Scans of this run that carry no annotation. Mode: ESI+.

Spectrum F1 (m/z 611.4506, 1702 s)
{"ms2": {"227.1977": 9, "282.0471": 7, "307.1862": 23, "308.1910": 14, "311.2929": 63, "312.2967": 100, "355.0681": 12, "356.0683": 14, "376.3066": 7, "509.3610": 8, "510.3626": 8, "527.3630": 15, "593.4173": 10, "594.4191": 7}}

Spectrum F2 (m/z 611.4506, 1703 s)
{"ms2": {"311.2960": 2, "312.2955": 3, "355.0661": 3, "356.1074": 3, "553.6422": 2, "593.4694": 13, "594.5156": 100}}

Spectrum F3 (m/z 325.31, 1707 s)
{"ms2": {"95.0849": 67, "97.1005": 61, "109.1006": 100, "111.1163": 49, "121.1006": 32, "123.1164": 77, "125.0956": 28, "135.0798": 34, "137.1319": 38, "149.1319": 60, "151.1474": 31, "163.1476": 28, "289.2876": 28, "307.2982": 42}}

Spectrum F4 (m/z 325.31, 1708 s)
{"ms2": {"111.1392": 6, "123.0857": 7, "149.1206": 7, "163.1615": 5, "191.1767": 6, "213.1687": 6, "227.2842": 8, "241.2265": 7, "255.2184": 8, "269.2197": 11, "280.1852": 6, "283.1447": 13, "289.2706": 26, "307.3207": 100}}

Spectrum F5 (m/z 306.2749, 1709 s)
{"ms2": {"136.1087": 8, "151.1516": 6, "162.1777": 8, "175.1837": 6, "178.1399": 8, "194.2367": 6, "247.2784": 6, "250.2269": 12, "251.1531": 11, "261.1036": 7, "264.0909": 11, "271.2315": 6, "288.1929": 100, "289.1104": 33}}

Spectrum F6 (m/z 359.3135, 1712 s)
{"ms2": {"191.2097": 21, "205.1321": 3, "233.2965": 4, "247.2625": 3, "285.2777": 2, "289.3276": 3, "303.1891": 5, "341.3655": 100, "342.2945": 7}}

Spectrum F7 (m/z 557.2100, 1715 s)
{"ms2": {"183.2260": 8, "340.0096": 9, "427.2241": 2, "497.4317": 2, "521.4479": 2, "522.4552": 3, "538.5834": 7, "540.0272": 100, "548.9225": 3}}

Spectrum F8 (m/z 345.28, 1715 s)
{"ms2": {"149.0593": 1, "173.0954": 3, "177.0901": 1, "201.1266": 29, "219.1372": 3, "289.0975": 2, "345.2773": 100}}

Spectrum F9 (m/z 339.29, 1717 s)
{"ms2": {"95.0849": 15, "97.1005": 10, "109.1005": 12, "111.1162": 6, "121.1006": 4, "123.1163": 8, "135.1164": 6, "137.1320": 4, "149.1318": 5, "151.1477": 3, "163.1476": 3, "283.1682": 4, "303.3044": 3, "339.2867": 100}}

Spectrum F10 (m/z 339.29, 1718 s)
{"ms2": {"97.0984": 6, "111.1109": 5, "137.0722": 5, "151.1263": 5, "177.2092": 6, "193.2268": 6, "225.2109": 4, "267.2255": 5, "279.2099": 5, "283.2502": 14, "303.3128": 35, "304.2704": 6, "321.3086": 100, "322.3347": 9}}

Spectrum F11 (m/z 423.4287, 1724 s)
{"ms2": {"123.1512": 3, "140.1095": 100, "149.1735": 2, "311.2749": 3, "319.2475": 2, "349.3232": 13, "363.4069": 4, "365.3385": 3, "367.2097": 8, "377.3369": 23, "382.1853": 7, "387.3538": 10, "405.3363": 97, "406.2092": 9}}

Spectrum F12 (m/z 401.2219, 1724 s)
{"ms2": {"149.0591": 2, "289.0973": 10, "311.2928": 14, "312.2960": 3, "345.1597": 67, "383.3287": 1, "401.2218": 100}}

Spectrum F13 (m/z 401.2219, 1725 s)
{"ms2": {"149.0563": 5, "205.1110": 3, "233.1932": 5, "275.2922": 3, "279.3191": 3, "311.2982": 25, "312.2935": 12, "345.1586": 100, "346.1857": 13, "355.2061": 4, "365.3457": 4, "382.6821": 5, "383.3174": 39, "384.3494": 9}}

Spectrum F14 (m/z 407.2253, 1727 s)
{"ms2": {"111.0536": 6, "123.0820": 5, "137.0109": 3, "164.9599": 4, "182.9412": 14, "249.1898": 2, "277.0009": 12, "295.0491": 100, "295.7503": 2, "349.3372": 2, "351.2205": 4, "371.3680": 5, "388.3762": 4, "389.3516": 35}}

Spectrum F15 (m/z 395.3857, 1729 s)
{"ms2": {"109.1086": 76, "111.0990": 35, "123.1130": 63, "125.1091": 39, "137.1185": 46, "151.1370": 82, "165.1791": 51, "179.1768": 31, "191.2143": 28, "193.1828": 66, "233.1878": 33, "235.2550": 25, "359.3984": 66, "377.3344": 100}}

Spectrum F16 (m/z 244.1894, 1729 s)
{"ms2": {"95.0848": 9, "97.0642": 4, "97.1004": 25, "107.0849": 10, "111.0797": 6, "111.1162": 5, "121.1005": 15, "125.0955": 5, "135.1163": 4, "163.1473": 100, "181.1579": 100, "198.1843": 15, "227.1631": 38, "244.1904": 8}}

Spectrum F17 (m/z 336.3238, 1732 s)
{"ms2": {"97.1005": 42, "111.1162": 18, "119.0850": 8, "124.1115": 16, "133.1007": 9, "138.1272": 16, "150.1268": 12, "152.1429": 17, "164.1427": 14, "166.1582": 16, "178.1585": 12, "180.1741": 12, "192.1740": 10, "336.3250": 100}}

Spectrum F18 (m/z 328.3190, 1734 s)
{"ms2": {"95.0848": 8, "97.1004": 5, "109.1005": 8, "111.1162": 3, "123.1163": 4, "137.1326": 2, "156.1741": 4, "212.2359": 4, "267.2673": 5, "298.3091": 8, "300.3242": 4, "310.3091": 33, "311.2929": 68, "328.3206": 100}}

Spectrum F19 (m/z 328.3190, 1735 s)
{"ms2": {"298.3351": 3, "300.3120": 8, "310.3182": 33, "311.2642": 100, "311.8954": 3}}

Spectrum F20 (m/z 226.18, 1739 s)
{"ms2": {"149.1683": 2, "173.1339": 25, "180.1729": 4, "190.2049": 3, "191.1597": 28, "208.2083": 100, "209.1528": 48}}

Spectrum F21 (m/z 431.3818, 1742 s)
{"ms2": {"163.1283": 14, "173.0562": 17, "191.1130": 9, "193.2194": 13, "209.2009": 15, "226.2377": 11, "227.1489": 19, "228.1747": 56, "244.1642": 100, "305.1641": 13, "342.9483": 21, "375.2673": 32, "413.4416": 76, "414.4386": 17}}

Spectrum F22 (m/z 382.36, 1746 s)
{"ms2": {"326.3391": 3, "340.3621": 4, "354.4132": 100, "355.3333": 2, "364.3595": 17, "365.3497": 2}}

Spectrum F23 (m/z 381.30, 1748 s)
{"ms2": {"137.0883": 14, "165.1205": 7, "177.2143": 9, "191.1015": 6, "223.2052": 5, "237.2324": 6, "265.1891": 8, "279.3397": 5, "293.1781": 5, "323.3652": 4, "335.4130": 14, "345.4093": 24, "354.4007": 5, "363.4321": 100}}

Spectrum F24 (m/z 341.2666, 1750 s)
{"ms2": {"97.1247": 19, "111.1295": 12, "117.0666": 40, "123.1509": 11, "135.0621": 6, "139.1353": 7, "151.1564": 8, "155.1564": 8, "229.1631": 47, "249.2882": 15, "267.2346": 80, "285.2945": 100, "323.3489": 64, "324.0075": 8}}

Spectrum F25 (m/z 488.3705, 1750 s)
{"ms2": {"135.0798": 16, "149.0955": 17, "149.1318": 9, "163.1475": 11, "177.0902": 10, "187.1472": 9, "191.1422": 16, "195.1368": 9, "205.1579": 49, "209.1527": 16, "215.1423": 11, "233.1526": 100, "251.1631": 89, "345.2041": 10}}

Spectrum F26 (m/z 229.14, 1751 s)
{"ms2": {"98.0368": 16, "117.1392": 16, "123.1646": 9, "127.0507": 6, "130.1286": 6, "141.1375": 4, "145.1158": 10, "155.1674": 8, "168.1717": 4, "173.1667": 5, "187.1208": 11, "194.2076": 59, "211.2261": 37, "212.2176": 100}}

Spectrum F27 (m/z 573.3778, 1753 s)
{"ms2": {"445.3912": 10, "461.2666": 28, "485.4507": 11, "513.4522": 12, "514.5825": 13, "515.4888": 21, "517.3803": 22, "527.5054": 10, "529.4950": 17, "537.5547": 12, "554.6476": 14, "555.6149": 100, "556.5640": 15, "564.3600": 94}}

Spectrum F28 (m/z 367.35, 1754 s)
{"ms2": {"109.1316": 11, "111.1045": 6, "123.1363": 13, "137.1138": 7, "151.1609": 16, "165.1877": 10, "191.2264": 6, "193.2144": 7, "207.2090": 9, "283.3297": 5, "307.3441": 5, "311.2950": 7, "331.3793": 25, "349.3922": 100}}

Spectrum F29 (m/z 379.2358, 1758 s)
{"ms2": {"109.1170": 8, "123.1340": 13, "165.1917": 8, "291.1991": 5, "305.1859": 4, "308.1850": 66, "309.2135": 17, "319.3461": 6, "321.2611": 10, "323.2932": 10, "333.2582": 6, "343.3399": 11, "361.3258": 100, "362.3014": 8}}

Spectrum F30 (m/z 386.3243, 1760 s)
{"ms2": {"130.0873": 4, "218.1903": 3, "229.1628": 4, "233.1848": 2, "260.2818": 3, "323.3716": 5, "325.4012": 9, "326.3594": 2, "330.2498": 6, "331.2512": 3, "341.1626": 100, "342.3281": 2, "368.3730": 98, "369.3574": 27}}

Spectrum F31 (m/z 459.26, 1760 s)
{"ms2": {"291.0769": 5, "347.1390": 44, "402.2249": 9, "403.1990": 100, "459.2585": 12}}

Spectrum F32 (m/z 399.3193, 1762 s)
{"ms2": {"99.0795": 7, "109.1004": 6, "138.1269": 5, "149.0587": 7, "183.1735": 28, "184.1767": 20, "199.0720": 33, "287.1996": 6, "343.2604": 8, "356.3801": 9, "380.3852": 6, "381.3176": 9, "381.3896": 100, "399.3229": 62}}

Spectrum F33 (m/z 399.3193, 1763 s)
{"ms2": {"199.1352": 21, "255.1602": 10, "273.0981": 11, "299.1068": 95, "300.3447": 7, "311.2729": 14, "315.3871": 7, "343.2686": 28, "353.3925": 12, "354.3249": 9, "363.3990": 7, "381.3643": 100, "382.3344": 34, "399.3242": 65}}

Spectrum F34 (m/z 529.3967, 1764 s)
{"ms2": {"146.8554": 2, "202.0165": 2, "202.8161": 3, "211.0508": 10, "251.0033": 2, "267.1128": 20, "361.1565": 9, "417.2168": 93, "473.2795": 100, "477.1467": 2}}

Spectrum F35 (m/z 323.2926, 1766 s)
{"ms2": {"95.0848": 33, "97.1005": 18, "109.1006": 54, "113.0591": 29, "123.0797": 15, "123.1163": 48, "137.0956": 16, "137.1319": 41, "151.1475": 33, "155.1062": 20, "165.1631": 17, "179.1423": 14, "305.2824": 29, "323.2919": 100}}

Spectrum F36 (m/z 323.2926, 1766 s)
{"ms2": {"137.1158": 11, "165.1702": 10, "183.1445": 13, "197.1638": 16, "211.1520": 13, "221.1532": 10, "225.1793": 15, "239.2234": 18, "253.2206": 14, "267.2672": 12, "277.3214": 27, "287.2835": 14, "305.2774": 100, "323.2882": 11}}

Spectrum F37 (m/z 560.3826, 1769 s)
{"ms2": {"140.1429": 11, "227.1997": 19, "228.2031": 5, "291.0761": 2, "309.2769": 6, "336.2850": 3, "347.1389": 26, "403.2016": 100, "421.3997": 6, "448.4111": 7, "459.2641": 30, "515.3263": 4}}

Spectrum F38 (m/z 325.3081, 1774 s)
{"ms2": {"95.0849": 88, "97.1005": 92, "109.1007": 100, "111.1162": 92, "121.1007": 45, "123.1163": 98, "125.0955": 33, "135.0799": 35, "135.1165": 35, "137.1317": 44, "149.1318": 62, "151.1477": 43, "163.1474": 40, "307.2977": 82}}

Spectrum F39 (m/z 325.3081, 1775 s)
{"ms2": {"111.1226": 4, "123.0824": 4, "165.1358": 5, "185.1535": 6, "199.1720": 8, "213.2374": 9, "227.1525": 9, "241.2086": 10, "255.1542": 9, "269.2267": 14, "280.2237": 8, "283.3166": 5, "289.2858": 21, "307.3275": 100}}

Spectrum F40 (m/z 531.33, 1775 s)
{"ms2": {"109.1011": 3, "123.1164": 3, "212.2615": 2, "309.1601": 8, "363.1475": 3, "377.3011": 3, "401.1852": 4, "418.2208": 5, "419.1937": 25, "441.2518": 10, "446.3575": 5, "474.2833": 5, "475.2558": 100, "475.3182": 6}}

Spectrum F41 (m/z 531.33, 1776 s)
{"ms2": {"377.3163": 3, "419.2490": 5, "441.3578": 3, "446.3248": 11, "457.3023": 3, "473.4229": 2, "475.2391": 100, "513.3469": 15, "514.4013": 3}}

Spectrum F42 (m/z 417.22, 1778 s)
{"ms2": {"109.1006": 2, "211.0508": 4, "251.0461": 3, "263.0455": 14, "305.0924": 43, "307.1081": 7, "319.1080": 14, "361.1548": 100, "363.1704": 7, "375.1701": 3, "417.2171": 49}}

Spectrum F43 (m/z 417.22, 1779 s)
{"ms2": {"305.1918": 5, "319.0996": 8, "361.1401": 100, "362.2774": 3, "363.1575": 13, "375.1703": 9, "399.3354": 15, "400.3506": 4}}

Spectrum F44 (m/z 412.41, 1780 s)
{"ms2": {"249.2181": 3, "301.2274": 6, "343.2759": 3, "349.3759": 4, "352.1928": 8, "355.4366": 7, "356.3257": 13, "357.3001": 6, "366.4085": 2, "367.3848": 7, "376.2637": 4, "377.2113": 4, "394.3396": 37, "395.2683": 100}}

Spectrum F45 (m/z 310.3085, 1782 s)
{"ms2": {"111.1112": 3, "135.1317": 2, "149.0735": 4, "163.1421": 3, "170.1500": 3, "184.1987": 3, "198.1605": 4, "212.2241": 5, "226.1887": 4, "240.2173": 5, "254.2595": 5, "275.2914": 53, "293.3094": 100, "310.3119": 22}}

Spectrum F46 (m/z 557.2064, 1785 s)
{"ms2": {"183.2002": 9, "339.9834": 6, "371.3032": 3, "481.3151": 3, "497.4349": 4, "499.2014": 5, "501.3138": 5, "521.3921": 2, "538.4175": 7, "539.5370": 48, "540.1768": 100, "548.7891": 7}}

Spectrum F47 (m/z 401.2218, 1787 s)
{"ms2": {"195.2339": 3, "233.1431": 7, "257.0265": 3, "289.2150": 4, "301.3357": 3, "311.3398": 8, "345.1866": 100, "346.2968": 9, "355.3423": 4, "356.3977": 3, "365.1857": 6, "382.4439": 5, "383.3386": 44, "384.2692": 7}}

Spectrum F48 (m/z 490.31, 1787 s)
{"ms2": {"206.1599": 6, "233.1535": 7, "234.1557": 13, "235.1577": 6, "251.1639": 5, "252.1660": 11, "253.1684": 8, "309.2772": 54, "321.1227": 5, "322.1269": 16, "377.1868": 33, "378.1894": 100, "434.2521": 28, "490.3097": 5}}

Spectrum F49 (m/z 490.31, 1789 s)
{"ms2": {"309.2620": 9, "378.2569": 6, "433.4322": 11, "434.2778": 59, "455.4929": 2, "472.4543": 24, "473.3679": 100}}

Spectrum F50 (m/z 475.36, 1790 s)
{"ms2": {"109.1005": 2, "195.1371": 21, "196.1405": 13, "325.3096": 4, "326.3121": 2, "362.1580": 14, "363.1610": 20, "418.2204": 30, "419.2233": 100, "475.3607": 5}}

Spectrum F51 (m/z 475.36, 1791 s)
{"ms2": {"363.3067": 2, "417.2343": 2, "418.3092": 22, "419.2646": 84, "457.4058": 14, "458.3758": 100}}

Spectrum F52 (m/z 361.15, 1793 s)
{"ms2": {"109.1005": 2, "123.1159": 2, "191.1059": 4, "192.1095": 4, "251.0459": 15, "263.0455": 59, "305.0925": 100, "307.1084": 9, "319.1078": 7, "361.1550": 60}}

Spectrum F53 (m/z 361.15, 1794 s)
{"ms2": {"109.1399": 2, "121.0587": 2, "151.1770": 4, "191.2156": 3, "193.2401": 3, "233.1174": 2, "235.1235": 4, "263.1335": 11, "277.2271": 4, "305.0889": 100, "306.1087": 5, "307.0730": 16, "319.1068": 13, "343.2778": 15}}

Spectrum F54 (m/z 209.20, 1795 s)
{"ms2": {"125.1523": 3, "135.1162": 5, "139.1287": 12, "149.0311": 91, "151.1078": 4, "153.1927": 8, "163.1510": 7, "165.2066": 3, "166.9938": 48, "173.1552": 2, "182.1648": 6, "191.1339": 100}}

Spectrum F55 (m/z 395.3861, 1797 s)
{"ms2": {"95.0848": 44, "97.1005": 56, "109.1006": 100, "111.1162": 68, "123.1163": 75, "125.1319": 27, "127.1112": 20, "137.1320": 50, "149.1318": 26, "151.1475": 69, "165.1630": 26, "191.1787": 26, "193.1943": 13, "395.3864": 13}}

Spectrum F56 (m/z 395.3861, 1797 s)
{"ms2": {"95.1083": 42, "97.1048": 39, "109.0850": 88, "111.1256": 49, "123.1048": 73, "125.1381": 44, "137.1170": 50, "151.1271": 100, "165.1653": 68, "179.2106": 35, "193.1992": 66, "233.2063": 37, "359.3938": 78, "377.3536": 98}}

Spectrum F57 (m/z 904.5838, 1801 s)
{"ms2": {"227.2444": 11, "286.9946": 12, "341.4214": 6, "385.4711": 6, "635.6403": 5, "645.5247": 7, "817.5663": 8, "819.6046": 6, "843.8578": 5, "845.4672": 6, "846.6240": 7, "882.6224": 10, "886.7316": 14, "887.8885": 100}}

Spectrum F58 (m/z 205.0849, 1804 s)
{"ms2": {"135.1649": 11, "148.9817": 100, "187.1927": 10}}

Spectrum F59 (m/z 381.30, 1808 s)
{"ms2": {"109.1105": 9, "123.1616": 12, "151.1163": 12, "165.1796": 10, "223.2212": 8, "237.2849": 7, "265.3151": 8, "307.3667": 8, "321.3680": 7, "325.3195": 20, "335.3449": 18, "338.3298": 7, "345.4179": 18, "363.3648": 100}}

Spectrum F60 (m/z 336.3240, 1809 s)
{"ms2": {"97.0976": 3, "180.2047": 3, "184.2109": 3, "206.2360": 3, "210.2515": 3, "220.2664": 4, "224.2440": 3, "234.2424": 4, "240.2538": 3, "280.2122": 3, "301.2543": 19, "318.3456": 17, "319.2965": 49, "336.3218": 100}}

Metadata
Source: Homo sapiens
Acquired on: LTQ Orbitrap Velos
Time: 0 h
Treatment: icMERS-CoV infection
Extract: MPLEx chloroform phase (lipids)
Material: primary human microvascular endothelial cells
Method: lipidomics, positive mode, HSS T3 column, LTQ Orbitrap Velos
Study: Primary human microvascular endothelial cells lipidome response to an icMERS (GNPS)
